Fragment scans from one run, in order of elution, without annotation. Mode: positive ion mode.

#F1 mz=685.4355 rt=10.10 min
mz,intensity
685.437,100
683.486,2
683.240,2
622.662,2
554.319,2
496.273,2
464.240,3
379.274,2
315.154,2
231.098,2
230.157,2
229.152,3
176.067,2
170.062,2

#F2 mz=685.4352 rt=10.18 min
mz,intensity
685.435,100
683.212,1
682.364,1
609.408,1
497.236,1
496.270,1
495.276,1
483.249,1
441.203,1
427.186,1
379.110,1
331.141,1
310.196,1
228.080,1

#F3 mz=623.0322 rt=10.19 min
mz,intensity
623.032,86
558.017,36
541.012,8
540.006,100
477.987,40
475.992,23
455.986,15
415.972,19
413.979,16
393.972,21
353.958,7
351.958,14
331.949,12
291.938,7

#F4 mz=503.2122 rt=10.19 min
mz,intensity
501.374,14
283.140,4
257.086,6
255.149,4
230.099,18
229.096,100
199.107,4
190.075,3
188.068,4
185.075,6
184.074,49
183.089,14
156.082,4
146.060,8

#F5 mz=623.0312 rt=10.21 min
mz,intensity
623.031,100
559.013,6
558.019,27
540.999,12
540.008,100
477.989,53
475.996,29
455.989,19
415.971,11
413.972,15
393.972,26
333.949,8
331.952,15
291.935,7

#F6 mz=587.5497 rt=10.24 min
mz,intensity
587.549,100
585.214,5
523.182,4
473.205,5
367.256,4
322.085,5
319.112,4
309.073,5
280.126,4
247.035,4
225.165,4
211.146,4
197.124,5
119.990,4

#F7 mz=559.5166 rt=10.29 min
mz,intensity
559.516,100
517.276,5
513.286,3
437.219,4
291.111,5
291.037,3
269.082,4
263.136,4
233.092,3
227.100,4
196.079,4
136.071,4
132.101,4
128.993,4

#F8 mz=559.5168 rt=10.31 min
mz,intensity
559.517,100
517.274,4
483.025,3
459.264,3
443.102,3
442.172,3
280.063,3
235.045,5
233.038,3
229.179,3
229.154,4
156.098,3
152.072,3
117.093,3

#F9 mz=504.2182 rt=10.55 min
mz,intensity
501.388,11
230.098,20
229.099,86
229.053,8
211.089,14
188.069,9
185.078,16
184.073,100
183.091,19
170.060,8
159.096,8
156.076,11
130.066,26
120.081,9

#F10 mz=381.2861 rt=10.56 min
mz,intensity
381.285,100
379.269,10
337.232,30
336.231,48
291.169,53
279.164,10
266.140,8
263.137,10
263.087,8
250.146,11
236.133,11
234.110,17
225.159,14
126.092,28

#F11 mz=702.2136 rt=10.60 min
mz,intensity
429.090,24
373.079,19
360.032,25
359.026,85
357.063,21
356.070,37
355.070,100
301.057,21
300.063,35
299.062,78
285.010,45
225.043,24
223.062,62
167.056,20

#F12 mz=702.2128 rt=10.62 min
mz,intensity
429.084,16
371.097,17
360.034,11
359.028,52
357.069,25
356.069,28
355.066,100
300.060,19
299.060,40
297.082,15
285.013,29
225.043,15
223.060,18
167.049,14

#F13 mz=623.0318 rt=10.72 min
mz,intensity
623.033,100
558.017,24
541.008,7
540.007,78
477.987,42
475.997,14
457.979,10
455.990,21
415.975,15
413.976,16
393.969,33
331.953,8
299.303,7
289.945,8

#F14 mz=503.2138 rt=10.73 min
mz,intensity
501.338,9
459.158,6
417.182,6
384.149,6
291.120,6
230.100,22
229.096,100
202.101,6
185.078,11
184.077,63
183.090,21
170.062,6
156.081,6
120.078,6

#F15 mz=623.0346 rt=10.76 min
mz,intensity
623.030,100
558.019,33
541.009,17
540.008,100
477.989,56
475.993,19
457.980,12
455.987,25
415.972,12
413.978,15
393.971,32
353.957,11
351.958,16
331.952,18

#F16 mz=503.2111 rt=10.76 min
mz,intensity
503.217,7
326.120,6
283.147,8
257.096,6
255.144,7
239.083,5
230.105,15
229.096,100
211.086,6
188.067,12
185.101,6
184.074,40
183.095,7
159.094,7

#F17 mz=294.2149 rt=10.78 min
mz,intensity
252.122,8
250.167,13
249.158,100
248.147,8
247.144,40
221.162,42
201.104,10
193.134,12
191.118,12
166.116,7
162.089,7
137.062,16
134.091,7
125.070,17

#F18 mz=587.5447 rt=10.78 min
mz,intensity
587.547,100
483.220,4
416.244,3
370.109,3
365.081,3
325.009,4
292.118,4
286.179,4
276.091,3
230.975,3

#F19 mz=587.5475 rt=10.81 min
mz,intensity
587.547,100
519.244,3
471.172,5
340.121,3
271.031,3
258.973,3
232.168,3
214.127,3
212.087,3
184.093,3
176.062,4
160.040,3
155.078,8
124.960,3

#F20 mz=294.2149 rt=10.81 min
mz,intensity
294.215,50
250.163,14
249.158,100
248.147,13
247.140,43
247.107,11
221.165,30
193.130,14
191.111,11
158.057,11
137.069,15
136.115,10
134.091,9
125.069,11

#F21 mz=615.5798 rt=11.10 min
mz,intensity
615.582,100
612.204,5
559.540,14
503.156,5
500.187,5
329.096,7
324.120,5
308.073,5
307.189,5
292.111,5
235.086,5
176.065,6
137.134,5
132.983,6

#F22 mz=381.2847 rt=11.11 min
mz,intensity
381.285,100
379.267,9
337.234,10
336.227,54
322.201,8
293.172,12
291.170,81
279.173,24
263.140,9
234.113,42
225.159,9
206.115,8
168.096,7
126.092,11

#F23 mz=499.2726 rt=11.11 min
mz,intensity
499.273,100
438.172,6
415.296,5
410.207,5
325.049,5
319.085,6
308.106,5
299.058,5
238.174,5
206.080,6
184.068,6
176.067,12
167.118,6
160.030,5

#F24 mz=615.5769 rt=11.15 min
mz,intensity
615.581,100
613.161,5
583.133,5
559.509,11
499.264,6
438.177,7
436.986,5
416.131,5
372.161,5
354.124,6
251.036,7
229.148,6
223.083,5
124.088,6

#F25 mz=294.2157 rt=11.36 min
mz,intensity
294.217,40
250.147,13
249.158,100
247.145,32
239.132,9
221.166,31
219.150,9
193.129,16
176.061,10
165.112,9
137.066,13
136.114,11
134.090,10
125.066,19

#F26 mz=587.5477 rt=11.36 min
mz,intensity
587.545,100
584.228,7
525.234,5
472.143,5
385.175,4
373.077,5
365.139,5
354.192,5
332.119,7
319.159,5
291.061,5
268.075,5
245.085,9
242.018,5

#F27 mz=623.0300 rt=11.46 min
mz,intensity
623.032,87
558.019,29
541.002,15
540.005,100
477.991,36
475.989,33
455.979,29
415.977,15
413.976,27
393.967,15
331.950,24
287.949,22
204.969,12
168.001,15

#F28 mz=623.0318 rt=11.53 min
mz,intensity
623.026,76
558.018,24
541.010,18
540.003,100
477.987,67
475.991,22
457.985,15
455.985,42
415.967,29
413.974,23
393.966,24
331.957,16
175.030,15
125.983,15

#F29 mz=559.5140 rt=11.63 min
mz,intensity
559.518,100
557.275,4
428.176,3
393.119,3
327.094,3
323.148,3
219.109,3
217.070,3
176.065,13
175.033,5
148.078,4
128.955,3

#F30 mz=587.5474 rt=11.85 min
mz,intensity
587.551,100
543.218,6
456.228,7
437.199,8
433.267,6
417.103,5
391.221,8
291.055,8
237.093,5
202.054,5
176.059,5
176.034,6
175.031,12
162.055,7

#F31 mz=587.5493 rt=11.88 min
mz,intensity
587.547,100
585.192,6
519.266,5
447.059,4
437.267,4
385.155,4
297.079,4
289.158,5
263.149,5
237.142,4
230.098,4
195.993,5
175.027,7
162.049,6

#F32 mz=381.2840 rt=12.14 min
mz,intensity
381.285,100
337.235,13
336.227,62
336.188,18
291.174,89
279.167,17
263.137,17
237.118,13
234.112,52
225.156,21
206.116,18
180.099,15
175.031,24
112.073,13

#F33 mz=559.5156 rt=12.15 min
mz,intensity
559.511,100
557.485,7
419.125,7
398.044,6
361.175,5
360.182,8
277.050,5
248.088,9
245.073,6
176.062,8
175.032,14
164.969,5
154.067,6
139.045,5

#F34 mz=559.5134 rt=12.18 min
mz,intensity
559.519,100
514.255,7
417.206,6
405.189,6
384.163,8
370.142,6
319.090,5
296.091,6
282.099,10
258.107,6
255.062,7
213.029,7
176.066,9
175.032,18

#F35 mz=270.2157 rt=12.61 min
mz,intensity
227.151,12
226.145,53
225.159,100
225.121,7
224.129,26
207.147,16
196.133,8
169.085,17
168.099,29
167.115,11
167.066,20
122.098,7
112.073,9
98.059,10

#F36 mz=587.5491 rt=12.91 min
mz,intensity
587.550,100
471.189,3
398.136,2
380.112,2
343.151,2
326.136,2
324.126,2
314.169,2
301.114,2
191.094,2
175.034,3
172.003,2

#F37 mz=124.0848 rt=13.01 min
mz,intensity
124.085,100
122.093,3
107.061,8

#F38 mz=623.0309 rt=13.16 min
mz,intensity
623.034,100
558.015,28
541.012,10
540.005,84
477.991,35
475.993,20
457.980,5
455.988,15
415.974,14
413.976,12
393.970,13
351.959,5
331.954,6
289.945,8

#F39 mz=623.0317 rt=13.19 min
mz,intensity
623.031,100
558.016,28
541.010,14
540.005,88
478.988,8
477.989,35
475.993,24
455.991,12
415.972,14
413.975,12
393.967,19
351.960,9
331.951,10
289.941,9

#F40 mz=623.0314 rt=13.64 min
mz,intensity
623.032,100
558.015,34
541.009,13
540.006,98
477.989,41
475.993,21
457.984,9
455.987,18
415.973,17
413.976,13
393.970,21
353.955,6
331.952,11
289.939,5

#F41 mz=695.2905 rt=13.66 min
mz,intensity
623.021,9
622.032,100
538.095,7
392.944,9
284.118,9
266.149,7
245.113,9
234.114,7
229.148,16
201.115,7
197.128,9
193.094,6
186.121,13
136.047,6

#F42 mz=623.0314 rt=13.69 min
mz,intensity
623.032,100
558.016,34
541.008,13
540.007,100
477.990,33
475.993,22
457.984,5
455.987,21
415.972,14
413.978,15
393.970,23
351.959,9
331.952,12
289.942,7

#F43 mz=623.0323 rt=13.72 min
mz,intensity
623.032,93
558.016,34
541.010,10
540.006,100
478.987,6
477.988,39
475.992,23
457.982,6
455.988,19
415.970,14
413.976,14
393.969,25
351.959,10
331.954,12

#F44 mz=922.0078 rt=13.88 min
mz,intensity
922.013,100
790.002,13
743.317,7
735.512,6
732.331,6
654.032,7
640.846,7
274.094,24
239.097,6
230.153,9
230.116,12
197.050,7
186.072,6
181.100,7

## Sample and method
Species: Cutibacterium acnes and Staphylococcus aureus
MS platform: maXis
Study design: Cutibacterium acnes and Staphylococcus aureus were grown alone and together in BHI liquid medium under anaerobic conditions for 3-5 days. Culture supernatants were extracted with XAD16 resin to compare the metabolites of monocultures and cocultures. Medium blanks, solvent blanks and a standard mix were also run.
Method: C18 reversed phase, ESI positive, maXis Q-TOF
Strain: KPA171202 and JE2
Treatment: coculture
Setting: anaerobic culture
Material: culture supernatant XAD16 extract
Medium: BHI liquid medium
Dataset: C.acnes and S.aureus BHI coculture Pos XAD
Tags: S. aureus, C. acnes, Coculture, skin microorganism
